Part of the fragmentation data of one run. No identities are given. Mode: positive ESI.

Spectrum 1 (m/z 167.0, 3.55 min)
<peaks>
pic 125.0 / 18
pic 125.5 / 27
pic 126.0 / 100
pic 134.0 / 21
pic 139.5 / 22
pic 144.0 / 45
pic 145.5 / 22
pic 146.0 / 20
pic 148.0 / 25
pic 148.5 / 23
</peaks>

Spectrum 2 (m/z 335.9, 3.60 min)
<peaks>
pic 276.9 / 43
pic 281.1 / 31
pic 281.6 / 31
pic 289.3 / 33
pic 289.4 / 33
pic 293.4 / 32
pic 294.9 / 100
pic 295.9 / 42
pic 296.9 / 46
pic 312.9 / 48
</peaks>

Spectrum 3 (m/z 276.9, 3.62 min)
<peaks>
pic 134.9 / 20
pic 180.9 / 21
pic 198.9 / 46
pic 216.9 / 48
pic 235.0 / 100
pic 235.9 / 34
pic 252.9 / 16
pic 253.0 / 59
pic 254.5 / 16
pic 271.4 / 15
</peaks>

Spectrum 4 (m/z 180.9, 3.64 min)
<peaks>
pic 116.0 / 59
pic 123.0 / 56
pic 144.0 / 55
pic 149.1 / 51
pic 158.5 / 46
pic 165.0 / 42
pic 171.0 / 100
pic 172.3 / 66
pic 177.0 / 45
pic 178.0 / 46
</peaks>

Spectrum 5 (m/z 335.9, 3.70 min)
<peaks>
pic 230.9 / 45
pic 276.9 / 83
pic 277.9 / 50
pic 293.2 / 42
pic 294.9 / 100
pic 295.9 / 56
pic 297.9 / 47
pic 312.9 / 64
pic 317.9 / 72
pic 336.0 / 63
</peaks>

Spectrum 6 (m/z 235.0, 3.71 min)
<peaks>
pic 134.0 / 28
pic 178.0 / 24
pic 191.9 / 34
pic 196.9 / 32
pic 198.9 / 44
pic 201.0 / 66
pic 213.0 / 26
pic 214.9 / 35
pic 216.9 / 25
pic 235.0 / 100
</peaks>

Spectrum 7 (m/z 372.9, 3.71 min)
<peaks>
pic 177.9 / 32
pic 279.9 / 34
pic 309.9 / 36
pic 318.9 / 32
pic 323.9 / 44
pic 328.9 / 41
pic 330.0 / 40
pic 338.9 / 32
pic 354.9 / 100
pic 360.9 / 41
</peaks>

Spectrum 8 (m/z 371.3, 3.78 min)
<peaks>
pic 268.3 / 75
pic 303.9 / 24
pic 304.9 / 29
pic 312.4 / 26
pic 318.2 / 29
pic 329.9 / 25
pic 331.0 / 31
pic 349.5 / 31
pic 350.9 / 29
pic 354.9 / 100
</peaks>

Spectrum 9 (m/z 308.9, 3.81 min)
<peaks>
pic 242.9 / 54
pic 263.5 / 56
pic 269.9 / 53
pic 273.9 / 61
pic 275.9 / 56
pic 276.9 / 100
pic 282.4 / 60
pic 283.9 / 55
pic 286.6 / 60
pic 291.9 / 65
</peaks>

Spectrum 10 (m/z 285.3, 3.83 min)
<peaks>
pic 170.1 / 60
pic 207.4 / 67
pic 226.9 / 72
pic 252.4 / 54
pic 260.9 / 69
pic 261.0 / 54
pic 261.9 / 56
pic 262.9 / 54
pic 269.9 / 100
pic 285.3 / 72
</peaks>

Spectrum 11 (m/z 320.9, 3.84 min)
<peaks>
pic 139.1 / 50
pic 223.9 / 46
pic 236.2 / 50
pic 282.2 / 56
pic 290.9 / 100
pic 291.4 / 57
pic 291.9 / 50
pic 302.9 / 57
pic 306.0 / 55
pic 321.1 / 50
</peaks>

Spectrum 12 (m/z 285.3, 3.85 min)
<peaks>
pic 183.0 / 44
pic 213.1 / 52
pic 217.6 / 48
pic 235.0 / 75
pic 237.9 / 44
pic 244.9 / 100
pic 251.9 / 52
pic 260.9 / 83
pic 268.9 / 49
pic 269.9 / 80
</peaks>

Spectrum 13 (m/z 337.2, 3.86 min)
<peaks>
pic 258.9 / 58
pic 270.9 / 61
pic 276.9 / 74
pic 294.9 / 77
pic 304.9 / 39
pic 312.9 / 42
pic 317.9 / 52
pic 318.0 / 41
pic 323.9 / 41
pic 337.2 / 100
</peaks>

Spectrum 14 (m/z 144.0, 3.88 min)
<peaks>
pic 99.0 / 55
pic 104.0 / 32
pic 104.0 / 77
pic 116.0 / 54
pic 116.5 / 60
pic 122.0 / 40
pic 125.5 / 55
pic 127.4 / 30
pic 134.0 / 100
</peaks>

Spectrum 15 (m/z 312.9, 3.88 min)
<peaks>
pic 258.9 / 33
pic 261.4 / 22
pic 269.9 / 20
pic 276.9 / 35
pic 289.9 / 20
pic 290.9 / 30
pic 294.9 / 100
pic 296.9 / 28
pic 302.4 / 20
pic 312.9 / 48
</peaks>

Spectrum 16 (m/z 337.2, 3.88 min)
<peaks>
pic 258.9 / 56
pic 276.9 / 100
pic 277.9 / 39
pic 294.9 / 67
pic 295.9 / 35
pic 299.9 / 39
pic 312.9 / 75
pic 316.9 / 41
pic 319.2 / 39
pic 337.2 / 53
</peaks>

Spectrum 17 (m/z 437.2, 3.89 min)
<peaks>
pic 218.0 / 11
pic 331.2 / 9
pic 350.9 / 12
pic 367.2 / 9
pic 379.9 / 9
pic 396.9 / 10
pic 400.3 / 10
pic 413.9 / 9
pic 416.8 / 11
pic 437.2 / 100
</peaks>

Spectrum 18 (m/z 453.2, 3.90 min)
<peaks>
pic 328.4 / 11
pic 376.8 / 12
pic 390.9 / 11
pic 392.8 / 11
pic 406.3 / 12
pic 414.3 / 11
pic 414.9 / 26
pic 416.9 / 11
pic 446.8 / 15
pic 453.2 / 100
</peaks>

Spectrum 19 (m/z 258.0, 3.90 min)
<peaks>
pic 169.0 / 27
pic 198.9 / 30
pic 200.9 / 23
pic 208.9 / 23
pic 214.9 / 33
pic 215.1 / 25
pic 232.9 / 28
pic 235.0 / 100
pic 235.9 / 36
pic 258.0 / 26
</peaks>

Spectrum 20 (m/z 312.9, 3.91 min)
<peaks>
pic 178.1 / 21
pic 215.9 / 22
pic 228.6 / 24
pic 247.1 / 21
pic 274.5 / 21
pic 276.9 / 100
pic 291.9 / 21
pic 294.9 / 41
pic 299.9 / 47
pic 312.9 / 66
</peaks>

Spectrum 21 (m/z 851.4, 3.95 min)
<peaks>
pic 192.5 / 9
pic 416.6 / 10
pic 437.2 / 100
pic 438.2 / 49
pic 536.1 / 14
pic 615.8 / 10
pic 620.4 / 11
pic 664.3 / 10
pic 682.7 / 10
pic 806.2 / 11
</peaks>

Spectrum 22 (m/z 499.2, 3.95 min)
<peaks>
pic 161.0 / 43
pic 351.9 / 45
pic 398.8 / 39
pic 418.8 / 41
pic 437.2 / 76
pic 447.8 / 37
pic 453.2 / 60
pic 471.2 / 51
pic 489.2 / 41
pic 499.2 / 100
</peaks>

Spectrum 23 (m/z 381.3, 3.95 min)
<peaks>
pic 218.9 / 23
pic 271.9 / 27
pic 322.0 / 24
pic 333.0 / 23
pic 338.9 / 22
pic 341.9 / 23
pic 350.9 / 23
pic 353.2 / 27
pic 361.6 / 24
pic 381.3 / 100
</peaks>

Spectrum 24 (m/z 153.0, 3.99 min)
<peaks>
pic 99.2 / 17
pic 110.0 / 23
pic 116.9 / 36
pic 121.0 / 22
pic 128.0 / 17
pic 129.0 / 17
pic 134.9 / 100
pic 141.5 / 23
pic 150.0 / 25
pic 153.0 / 62
</peaks>

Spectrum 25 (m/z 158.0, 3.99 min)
<peaks>
pic 107.0 / 100
pic 116.0 / 44
pic 117.0 / 38
pic 121.0 / 33
pic 125.0 / 67
pic 125.0 / 33
pic 126.0 / 36
pic 134.0 / 97
pic 134.5 / 36
pic 135.0 / 35
</peaks>

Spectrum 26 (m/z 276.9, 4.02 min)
<peaks>
pic 180.9 / 19
pic 194.9 / 15
pic 198.9 / 40
pic 199.0 / 19
pic 213.9 / 13
pic 216.9 / 34
pic 235.0 / 100
pic 236.0 / 23
pic 253.0 / 20
pic 258.0 / 33
</peaks>

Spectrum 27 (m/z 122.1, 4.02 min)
<peaks>
pic 106.1 / 19
pic 122.0 / 30
pic 122.1 / 100
</peaks>

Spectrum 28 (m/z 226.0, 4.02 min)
<peaks>
pic 139.0 / 45
pic 145.7 / 30
pic 167.0 / 37
pic 170.1 / 27
pic 175.0 / 56
pic 183.0 / 29
pic 184.0 / 30
pic 185.0 / 100
pic 203.0 / 31
pic 213.9 / 32
</peaks>

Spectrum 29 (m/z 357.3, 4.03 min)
<peaks>
pic 148.1 / 22
pic 230.9 / 22
pic 249.2 / 21
pic 251.9 / 20
pic 260.9 / 21
pic 301.9 / 21
pic 322.4 / 20
pic 327.7 / 24
pic 338.9 / 27
pic 357.3 / 100
</peaks>

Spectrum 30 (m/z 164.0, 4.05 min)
<peaks>
pic 101.0 / 29
pic 116.0 / 100
pic 125.0 / 30
pic 126.0 / 49
pic 126.0 / 34
pic 134.0 / 94
pic 134.5 / 32
pic 137.1 / 34
pic 145.9 / 35
pic 147.0 / 35
</peaks>

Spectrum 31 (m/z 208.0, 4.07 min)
<peaks>
pic 153.0 / 51
pic 158.0 / 56
pic 167.0 / 59
pic 167.4 / 37
pic 173.4 / 33
pic 176.0 / 53
pic 183.0 / 34
pic 184.0 / 34
pic 185.0 / 100
pic 203.0 / 36
</peaks>

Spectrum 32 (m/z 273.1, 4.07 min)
<peaks>
pic 198.9 / 30
pic 209.0 / 18
pic 216.9 / 67
pic 221.9 / 15
pic 234.9 / 100
pic 250.9 / 22
pic 252.9 / 16
pic 253.0 / 30
pic 254.3 / 25
pic 258.0 / 41
</peaks>

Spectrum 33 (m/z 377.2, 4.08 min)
<peaks>
pic 285.9 / 27
pic 290.9 / 33
pic 292.0 / 26
pic 295.2 / 35
pic 313.2 / 26
pic 324.9 / 35
pic 331.9 / 29
pic 334.9 / 30
pic 346.9 / 28
pic 377.2 / 100
</peaks>

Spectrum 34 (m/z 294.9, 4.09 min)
<peaks>
pic 214.9 / 31
pic 217.1 / 32
pic 242.9 / 29
pic 243.5 / 33
pic 244.4 / 33
pic 247.6 / 38
pic 253.0 / 33
pic 260.9 / 100
pic 264.9 / 32
pic 295.1 / 30
</peaks>

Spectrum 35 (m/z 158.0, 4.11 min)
<peaks>
pic 107.0 / 46
pic 117.0 / 40
pic 125.0 / 82
pic 125.5 / 40
pic 133.5 / 40
pic 134.0 / 100
pic 134.5 / 76
pic 136.5 / 76
pic 138.9 / 40
pic 155.0 / 51
</peaks>

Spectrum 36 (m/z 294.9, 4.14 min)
<peaks>
pic 176.9 / 62
pic 181.9 / 64
pic 198.9 / 61
pic 213.6 / 71
pic 214.9 / 66
pic 230.9 / 67
pic 232.9 / 57
pic 251.9 / 58
pic 269.9 / 100
pic 270.4 / 63
</peaks>

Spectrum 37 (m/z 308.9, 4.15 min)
<peaks>
pic 208.9 / 50
pic 231.9 / 47
pic 233.2 / 51
pic 240.9 / 47
pic 262.9 / 56
pic 266.0 / 52
pic 270.9 / 48
pic 278.9 / 49
pic 290.9 / 100
pic 303.2 / 56
</peaks>

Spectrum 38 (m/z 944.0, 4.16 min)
<peaks>
pic 108.0 / 19
pic 133.0 / 18
pic 398.2 / 44
pic 414.9 / 26
pic 557.2 / 19
pic 614.7 / 22
pic 690.7 / 22
pic 720.7 / 18
pic 792.2 / 26
pic 944.0 / 100
</peaks>

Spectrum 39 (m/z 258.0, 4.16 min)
<peaks>
pic 158.9 / 33
pic 198.9 / 46
pic 216.1 / 38
pic 216.9 / 39
pic 225.1 / 37
pic 234.1 / 37
pic 234.2 / 33
pic 234.9 / 100
pic 253.0 / 34
pic 257.9 / 33
</peaks>

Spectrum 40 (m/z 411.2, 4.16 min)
<peaks>
pic 236.1 / 85
pic 236.4 / 78
pic 282.9 / 81
pic 334.9 / 75
pic 340.9 / 85
pic 344.2 / 81
pic 349.4 / 73
pic 359.2 / 100
pic 362.4 / 73
pic 366.9 / 71
</peaks>

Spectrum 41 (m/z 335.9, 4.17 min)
<peaks>
pic 112.4 / 41
pic 218.9 / 42
pic 248.1 / 41
pic 274.9 / 41
pic 276.9 / 100
pic 291.4 / 42
pic 294.9 / 97
pic 295.9 / 69
pic 315.5 / 47
pic 336.0 / 43
</peaks>

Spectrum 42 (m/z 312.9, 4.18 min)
<peaks>
pic 222.9 / 28
pic 224.9 / 29
pic 233.4 / 30
pic 276.9 / 81
pic 289.9 / 32
pic 294.9 / 100
pic 295.9 / 41
pic 296.9 / 41
pic 310.6 / 30
pic 312.9 / 55
</peaks>

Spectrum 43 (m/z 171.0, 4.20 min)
<peaks>
pic 116.0 / 41
pic 116.9 / 85
pic 130.0 / 100
pic 134.9 / 72
pic 146.0 / 52
pic 148.0 / 69
pic 150.1 / 48
pic 151.0 / 52
pic 152.0 / 51
pic 171.0 / 42
</peaks>

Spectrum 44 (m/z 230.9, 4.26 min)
<peaks>
pic 157.1 / 61
pic 179.6 / 62
pic 180.1 / 61
pic 186.4 / 62
pic 191.9 / 72
pic 194.9 / 56
pic 195.4 / 60
pic 197.6 / 100
pic 212.9 / 92
pic 230.9 / 89
</peaks>

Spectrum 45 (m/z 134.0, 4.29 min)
<peaks>
pic 96.9 / 39
pic 98.0 / 42
pic 100.0 / 48
pic 116.0 / 57
pic 116.9 / 34
pic 120.1 / 48
pic 121.1 / 38
pic 123.0 / 54
pic 125.0 / 100
pic 134.0 / 49
</peaks>

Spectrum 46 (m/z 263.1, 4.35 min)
<peaks>
pic 141.8 / 51
pic 194.9 / 58
pic 206.4 / 51
pic 214.1 / 56
pic 226.9 / 65
pic 235.0 / 68
pic 239.9 / 69
pic 244.9 / 90
pic 251.1 / 61
pic 262.9 / 100
</peaks>

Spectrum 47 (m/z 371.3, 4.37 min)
<peaks>
pic 115.1 / 54
pic 281.9 / 56
pic 303.9 / 34
pic 318.9 / 67
pic 336.9 / 53
pic 337.9 / 53
pic 353.3 / 49
pic 354.3 / 38
pic 355.9 / 40
pic 371.3 / 100
</peaks>

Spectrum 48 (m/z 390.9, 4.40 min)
<peaks>
pic 267.6 / 43
pic 292.9 / 45
pic 329.9 / 46
pic 332.9 / 60
pic 337.4 / 45
pic 340.7 / 57
pic 354.9 / 60
pic 360.4 / 47
pic 368.9 / 100
pic 369.9 / 96
</peaks>

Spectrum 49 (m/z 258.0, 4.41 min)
<peaks>
pic 143.0 / 19
pic 153.0 / 18
pic 158.9 / 20
pic 191.9 / 18
pic 198.9 / 24
pic 200.9 / 17
pic 216.9 / 39
pic 232.9 / 27
pic 235.0 / 100
pic 236.9 / 21
</peaks>

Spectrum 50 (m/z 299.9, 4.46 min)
<peaks>
pic 194.9 / 100
pic 212.9 / 74
pic 241.4 / 65
pic 257.9 / 60
pic 269.9 / 55
pic 275.1 / 64
pic 280.9 / 53
pic 291.4 / 79
pic 299.9 / 54
pic 300.3 / 91
</peaks>

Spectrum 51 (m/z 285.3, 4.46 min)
<peaks>
pic 233.9 / 35
pic 235.0 / 48
pic 238.1 / 37
pic 239.9 / 35
pic 240.9 / 50
pic 244.9 / 70
pic 262.0 / 37
pic 262.4 / 39
pic 269.9 / 100
pic 280.9 / 35
</peaks>

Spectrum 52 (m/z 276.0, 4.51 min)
<peaks>
pic 198.9 / 28
pic 199.0 / 17
pic 199.9 / 16
pic 214.9 / 15
pic 216.9 / 36
pic 235.0 / 100
pic 236.0 / 15
pic 236.9 / 16
pic 253.0 / 33
pic 258.0 / 15
</peaks>

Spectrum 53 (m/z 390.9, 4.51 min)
<peaks>
pic 139.0 / 53
pic 149.0 / 49
pic 164.5 / 54
pic 282.9 / 100
pic 306.9 / 59
pic 320.9 / 51
pic 333.6 / 55
pic 336.9 / 56
pic 364.9 / 57
pic 366.9 / 56
</peaks>

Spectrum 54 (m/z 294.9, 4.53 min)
<peaks>
pic 140.9 / 46
pic 159.0 / 44
pic 189.4 / 42
pic 214.9 / 100
pic 216.9 / 42
pic 230.9 / 49
pic 239.9 / 48
pic 251.9 / 46
pic 258.9 / 44
pic 277.9 / 43
</peaks>

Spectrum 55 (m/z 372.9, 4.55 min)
<peaks>
pic 186.6 / 28
pic 297.9 / 28
pic 327.9 / 32
pic 336.9 / 44
pic 340.9 / 30
pic 341.0 / 30
pic 345.5 / 28
pic 354.9 / 100
pic 355.9 / 34
pic 372.9 / 31
</peaks>

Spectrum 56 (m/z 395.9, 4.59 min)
<peaks>
pic 310.9 / 47
pic 314.9 / 45
pic 320.9 / 49
pic 328.4 / 50
pic 336.9 / 45
pic 353.0 / 46
pic 354.9 / 100
pic 366.3 / 42
pic 374.9 / 43
pic 395.9 / 45
</peaks>

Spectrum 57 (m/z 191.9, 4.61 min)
<peaks>
pic 108.9 / 82
pic 133.0 / 73
pic 134.0 / 96
pic 141.9 / 93
pic 149.9 / 71
pic 159.0 / 100
pic 173.9 / 91
pic 175.5 / 88
pic 176.5 / 100
pic 177.9 / 84
</peaks>

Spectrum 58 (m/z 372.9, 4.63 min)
<peaks>
pic 169.1 / 46
pic 309.2 / 44
pic 318.9 / 62
pic 326.4 / 44
pic 327.4 / 48
pic 328.9 / 50
pic 329.9 / 44
pic 335.9 / 49
pic 338.9 / 45
pic 354.9 / 100
</peaks>

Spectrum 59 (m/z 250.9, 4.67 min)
<peaks>
pic 177.9 / 40
pic 178.9 / 31
pic 180.9 / 50
pic 191.9 / 36
pic 198.9 / 75
pic 216.9 / 87
pic 217.9 / 50
pic 228.1 / 33
pic 230.9 / 78
pic 235.0 / 100
</peaks>

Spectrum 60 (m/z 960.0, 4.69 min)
<peaks>
pic 387.3 / 62
pic 808.2 / 61
pic 808.6 / 39
pic 816.0 / 50
pic 839.9 / 54
pic 876.2 / 60
pic 892.6 / 47
pic 953.2 / 39
pic 959.9 / 44
pic 960.0 / 100
</peaks>

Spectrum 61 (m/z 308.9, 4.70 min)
<peaks>
pic 241.9 / 54
pic 250.9 / 72
pic 260.9 / 51
pic 268.4 / 47
pic 268.9 / 46
pic 281.9 / 46
pic 283.9 / 100
pic 285.2 / 50
pic 296.9 / 45
pic 308.9 / 59
</peaks>

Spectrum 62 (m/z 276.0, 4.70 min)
<peaks>
pic 181.0 / 10
pic 198.9 / 20
pic 214.9 / 9
pic 216.9 / 20
pic 235.0 / 100
pic 236.9 / 8
pic 253.0 / 20
pic 258.0 / 17
pic 259.3 / 9
pic 269.9 / 9
</peaks>

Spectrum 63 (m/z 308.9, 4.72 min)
<peaks>
pic 201.9 / 49
pic 248.9 / 50
pic 254.0 / 50
pic 261.4 / 50
pic 263.4 / 62
pic 269.9 / 100
pic 281.6 / 54
pic 295.6 / 50
pic 296.9 / 53
pic 301.9 / 85
</peaks>

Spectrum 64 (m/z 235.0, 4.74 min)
<peaks>
pic 162.5 / 25
pic 191.9 / 35
pic 198.9 / 27
pic 199.9 / 37
pic 200.9 / 24
pic 202.9 / 24
pic 213.9 / 36
pic 216.9 / 41
pic 233.4 / 27
pic 235.0 / 100
</peaks>

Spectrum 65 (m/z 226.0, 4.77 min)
<peaks>
pic 139.0 / 42
pic 157.0 / 44
pic 164.9 / 50
pic 167.0 / 64
pic 175.0 / 53
pic 185.0 / 100
pic 195.0 / 31
pic 204.4 / 30
pic 208.0 / 34
pic 221.4 / 32
</peaks>

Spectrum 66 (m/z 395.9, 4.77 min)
<peaks>
pic 313.9 / 55
pic 336.9 / 60
pic 345.9 / 50
pic 349.9 / 55
pic 354.9 / 100
pic 354.9 / 60
pic 359.4 / 57
pic 359.9 / 59
pic 379.9 / 62
pic 395.9 / 64
</peaks>

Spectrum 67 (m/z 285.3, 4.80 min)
<peaks>
pic 159.1 / 57
pic 191.0 / 57
pic 198.9 / 58
pic 217.0 / 62
pic 234.4 / 63
pic 242.9 / 60
pic 261.9 / 75
pic 263.9 / 63
pic 269.9 / 100
pic 270.4 / 57
</peaks>

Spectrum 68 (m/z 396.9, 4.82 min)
<peaks>
pic 324.4 / 55
pic 336.9 / 57
pic 354.9 / 55
pic 359.9 / 98
pic 360.4 / 61
pic 372.0 / 58
pic 374.9 / 61
pic 376.4 / 58
pic 377.9 / 81
pic 378.9 / 100
</peaks>

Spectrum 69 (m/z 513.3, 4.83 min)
<peaks>
pic 186.0 / 40
pic 262.9 / 40
pic 338.9 / 35
pic 453.8 / 44
pic 456.8 / 36
pic 459.3 / 43
pic 475.8 / 43
pic 477.8 / 36
pic 511.3 / 55
pic 513.3 / 100
</peaks>

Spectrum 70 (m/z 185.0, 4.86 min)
<peaks>
pic 98.0 / 33
pic 125.0 / 53
pic 134.0 / 75
pic 134.5 / 39
pic 142.0 / 48
pic 143.0 / 66
pic 144.0 / 41
pic 144.0 / 100
pic 167.0 / 41
pic 185.0 / 51
</peaks>

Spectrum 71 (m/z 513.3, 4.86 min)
<peaks>
pic 170.0 / 35
pic 373.1 / 41
pic 386.8 / 47
pic 445.9 / 37
pic 449.8 / 35
pic 451.5 / 56
pic 467.2 / 39
pic 506.8 / 49
pic 510.1 / 42
pic 513.3 / 100
</peaks>

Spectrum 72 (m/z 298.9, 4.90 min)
<peaks>
pic 158.9 / 58
pic 170.9 / 36
pic 183.9 / 34
pic 212.9 / 37
pic 214.9 / 100
pic 230.9 / 39
pic 231.9 / 34
pic 250.9 / 52
pic 258.3 / 33
pic 295.4 / 37
</peaks>

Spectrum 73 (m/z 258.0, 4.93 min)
<peaks>
pic 191.9 / 39
pic 198.9 / 47
pic 214.9 / 59
pic 216.9 / 100
pic 226.9 / 45
pic 234.9 / 94
pic 235.9 / 47
pic 236.9 / 72
pic 253.0 / 47
pic 258.0 / 61
</peaks>

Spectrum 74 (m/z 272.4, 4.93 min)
<peaks>
pic 158.9 / 38
pic 191.0 / 43
pic 201.4 / 40
pic 204.9 / 39
pic 216.4 / 46
pic 230.9 / 46
pic 232.9 / 39
pic 233.4 / 45
pic 235.0 / 100
pic 243.9 / 45
</peaks>

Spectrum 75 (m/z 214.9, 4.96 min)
<peaks>
pic 126.0 / 47
pic 144.0 / 74
pic 181.0 / 48
pic 181.1 / 51
pic 182.9 / 52
pic 185.0 / 46
pic 187.4 / 45
pic 193.9 / 90
pic 200.9 / 100
pic 208.0 / 53
</peaks>

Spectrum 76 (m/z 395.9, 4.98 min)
<peaks>
pic 283.4 / 65
pic 286.1 / 62
pic 299.9 / 100
pic 354.9 / 62
pic 359.9 / 54
pic 360.4 / 60
pic 361.9 / 53
pic 371.9 / 66
pic 377.9 / 97
pic 395.9 / 63
</peaks>

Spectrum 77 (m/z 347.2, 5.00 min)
<peaks>
pic 263.4 / 12
pic 273.4 / 12
pic 289.9 / 14
pic 293.5 / 13
pic 299.9 / 12
pic 302.9 / 15
pic 308.1 / 13
pic 327.2 / 12
pic 339.4 / 13
pic 347.2 / 100
</peaks>

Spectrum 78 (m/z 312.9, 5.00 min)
<peaks>
pic 156.9 / 49
pic 205.3 / 45
pic 213.9 / 47
pic 214.9 / 45
pic 224.9 / 52
pic 259.9 / 70
pic 273.9 / 50
pic 276.9 / 50
pic 294.9 / 100
pic 312.9 / 85
</peaks>

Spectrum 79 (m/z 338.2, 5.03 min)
<peaks>
pic 277.9 / 27
pic 278.9 / 22
pic 291.6 / 20
pic 291.9 / 20
pic 294.9 / 28
pic 311.2 / 20
pic 312.9 / 34
pic 314.3 / 20
pic 336.2 / 20
pic 338.2 / 100
</peaks>

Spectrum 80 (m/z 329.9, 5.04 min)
<peaks>
pic 245.9 / 54
pic 251.9 / 59
pic 267.4 / 72
pic 267.9 / 58
pic 268.4 / 64
pic 270.4 / 65
pic 275.9 / 67
pic 280.9 / 56
pic 290.9 / 100
pic 304.9 / 55
</peaks>

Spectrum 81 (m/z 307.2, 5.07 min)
<peaks>
pic 194.9 / 32
pic 224.9 / 38
pic 237.1 / 36
pic 261.0 / 40
pic 263.9 / 49
pic 266.5 / 35
pic 294.4 / 36
pic 297.1 / 38
pic 303.4 / 36
pic 307.2 / 100
</peaks>

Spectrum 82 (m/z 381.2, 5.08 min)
<peaks>
pic 192.9 / 62
pic 300.9 / 58
pic 302.9 / 59
pic 329.9 / 57
pic 330.5 / 58
pic 338.0 / 61
pic 341.9 / 58
pic 371.2 / 100
pic 374.4 / 66
pic 376.7 / 57
</peaks>

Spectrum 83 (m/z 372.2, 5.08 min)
<peaks>
pic 249.1 / 35
pic 256.9 / 46
pic 281.8 / 35
pic 302.4 / 37
pic 303.4 / 41
pic 330.4 / 36
pic 336.5 / 38
pic 342.9 / 40
pic 354.9 / 100
pic 355.9 / 41
</peaks>

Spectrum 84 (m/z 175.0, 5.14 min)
<peaks>
pic 104.9 / 22
pic 107.0 / 21
pic 113.9 / 34
pic 134.0 / 27
pic 134.9 / 40
pic 135.0 / 27
pic 138.0 / 23
pic 157.0 / 29
pic 158.0 / 25
pic 175.0 / 100
</peaks>

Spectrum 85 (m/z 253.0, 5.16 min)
<peaks>
pic 198.9 / 27
pic 212.9 / 25
pic 214.9 / 24
pic 216.9 / 23
pic 230.9 / 18
pic 232.9 / 24
pic 235.0 / 100
pic 236.0 / 33
pic 236.9 / 38
pic 250.9 / 25
</peaks>

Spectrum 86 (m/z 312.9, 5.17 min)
<peaks>
pic 224.9 / 25
pic 260.9 / 26
pic 267.5 / 23
pic 272.9 / 34
pic 273.9 / 25
pic 276.9 / 35
pic 286.9 / 23
pic 294.9 / 100
pic 295.9 / 25
pic 312.9 / 54
</peaks>

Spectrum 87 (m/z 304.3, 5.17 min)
<peaks>
pic 214.9 / 28
pic 223.9 / 30
pic 245.9 / 44
pic 247.5 / 32
pic 260.9 / 33
pic 273.4 / 31
pic 279.1 / 28
pic 288.9 / 30
pic 296.4 / 29
pic 304.3 / 100
</peaks>

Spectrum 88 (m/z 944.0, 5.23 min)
<peaks>
pic 398.3 / 52
pic 480.2 / 41
pic 544.8 / 42
pic 687.7 / 45
pic 700.3 / 56
pic 738.5 / 52
pic 789.1 / 49
pic 801.2 / 52
pic 830.1 / 49
pic 944.0 / 100
</peaks>

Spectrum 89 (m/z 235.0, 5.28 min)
<peaks>
pic 140.9 / 22
pic 164.9 / 23
pic 171.9 / 25
pic 172.1 / 27
pic 192.4 / 28
pic 196.5 / 27
pic 200.9 / 27
pic 219.5 / 25
pic 232.9 / 24
pic 235.0 / 100
</peaks>

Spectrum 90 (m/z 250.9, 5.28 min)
<peaks>
pic 180.9 / 32
pic 194.9 / 40
pic 198.9 / 34
pic 199.9 / 21
pic 212.9 / 21
pic 216.9 / 100
pic 221.9 / 26
pic 230.9 / 30
pic 235.0 / 86
pic 247.9 / 22
</peaks>

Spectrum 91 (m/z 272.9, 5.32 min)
<peaks>
pic 198.9 / 24
pic 214.9 / 42
pic 216.9 / 49
pic 228.9 / 21
pic 235.0 / 100
pic 250.0 / 25
pic 250.9 / 28
pic 253.0 / 38
pic 269.9 / 31
pic 270.2 / 22
</peaks>

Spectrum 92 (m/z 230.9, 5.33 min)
<peaks>
pic 116.0 / 54
pic 138.0 / 55
pic 164.6 / 59
pic 173.6 / 54
pic 183.4 / 68
pic 188.5 / 59
pic 191.9 / 100
pic 203.4 / 57
pic 230.9 / 83
pic 231.1 / 97
</peaks>

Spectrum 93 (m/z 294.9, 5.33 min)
<peaks>
pic 232.9 / 56
pic 235.0 / 47
pic 260.9 / 46
pic 261.4 / 48
pic 262.9 / 51
pic 267.1 / 46
pic 269.9 / 100
pic 272.6 / 48
pic 281.6 / 50
pic 291.1 / 49
</peaks>

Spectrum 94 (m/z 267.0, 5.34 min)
<peaks>
pic 133.1 / 51
pic 161.1 / 50
pic 201.0 / 49
pic 225.9 / 45
pic 230.9 / 100
pic 232.9 / 48
pic 235.9 / 48
pic 237.9 / 51
pic 242.9 / 52
pic 262.9 / 48
</peaks>

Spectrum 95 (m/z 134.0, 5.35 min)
<peaks>
pic 106.1 / 43
pic 116.9 / 50
pic 134.0 / 100
</peaks>

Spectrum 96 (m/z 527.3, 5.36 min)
<peaks>
pic 366.1 / 48
pic 413.4 / 63
pic 433.9 / 49
pic 447.0 / 54
pic 458.3 / 59
pic 469.8 / 61
pic 475.5 / 66
pic 482.8 / 49
pic 507.8 / 54
pic 527.3 / 100
</peaks>

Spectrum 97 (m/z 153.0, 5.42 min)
<peaks>
pic 116.9 / 69
pic 118.9 / 33
pic 119.0 / 39
pic 125.9 / 34
pic 126.0 / 29
pic 126.1 / 20
pic 134.9 / 100
pic 135.9 / 35
pic 143.0 / 49
pic 153.0 / 33
</peaks>

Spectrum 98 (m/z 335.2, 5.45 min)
<peaks>
pic 234.9 / 49
pic 253.4 / 50
pic 261.9 / 53
pic 276.9 / 85
pic 294.9 / 95
pic 295.9 / 74
pic 314.9 / 49
pic 315.9 / 50
pic 317.9 / 67
pic 335.2 / 100
</peaks>

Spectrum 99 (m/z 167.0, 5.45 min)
<peaks>
pic 99.0 / 25
pic 120.4 / 27
pic 125.0 / 49
pic 126.0 / 100
pic 142.0 / 34
pic 144.0 / 54
pic 145.0 / 47
pic 145.6 / 31
pic 153.0 / 32
pic 155.0 / 45
</peaks>

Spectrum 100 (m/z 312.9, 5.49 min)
<peaks>
pic 243.4 / 26
pic 258.9 / 35
pic 259.4 / 27
pic 260.9 / 46
pic 276.9 / 42
pic 291.4 / 28
pic 294.9 / 100
pic 295.9 / 73
pic 300.4 / 26
pic 312.9 / 33
</peaks>

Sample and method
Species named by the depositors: Montastraea annularis
Mass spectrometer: maXis
Sample: method: maXis
Dataset: M annularis microbial community isolates
Accession: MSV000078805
